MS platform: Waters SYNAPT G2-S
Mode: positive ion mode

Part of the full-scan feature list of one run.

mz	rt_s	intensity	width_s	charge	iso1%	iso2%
237.1948	167	8.5e2	69	-	-	-
241.2345	167	8.2e2	71	-	-	-
483.1768	167	7.6e2	138	-	-	-
783.1385	167	6.1e2	69	-	-	-
631.1091	167	5.8e2	106	-	-	-
322.7137	167	5.1e2	57	-	-	-
250.1902	167	4.8e2	111	-	-	-
733.5444	167	4.6e2	54	-	-	-
262.7575	167	4.1e2	49	-	-	-
336.6887	167	4.0e2	135	-	-	-
489.3194	171	8.0e2	32	-	-	-
685.4281	171	6.9e2	25	-	-	-
410.2845	171	6.3e2	54	-	-	-
591.3866	171	5.6e2	22	-	-	-
186.1846	171	5.5e2	57	-	-	-
371.3259	171	4.7e2	82	-	-	-
262.9801	171	3.8e2	33	-	-	-
649.4205	171	3.7e2	62	-	-	-
633.1094	171	3.4e2	34	-	-	-
351.0980	175	1.0e3	192	-	-	-
227.1826	175	8.4e2	32	-	-	-
673.3361	175	7.7e2	123	-	-	-
476.3042	175	7.1e2	52	-	-	-
842.6671	175	7.0e2	242	-	-	-
773.5768	175	6.5e2	45	1	56	-
837.5955	175	6.5e2	41	-	-	-
178.1222	175	5.6e2	306	-	-	-
577.5163	175	5.3e2	204	-	-	-
461.1936	175	5.1e2	29	-	-	-
483.2140	175	5.0e2	54	-	-	-
761.3856	175	5.0e2	54	-	-	-
605.3889	175	4.5e2	41	-	-	-
819.6622	175	4.5e2	37	-	-	-
369.4282	175	4.4e2	57	-	-	-
393.2080	175	4.1e2	82	-	-	-
538.1642	179	1.4e3	78	-	-	-
817.6792	179	5.2e2	41	-	-	-
144.9823	179	3.9e2	32	-	-	-
207.1855	179	3.7e2	64	-	-	-
543.1293	179	3.6e2	41	-	-	-
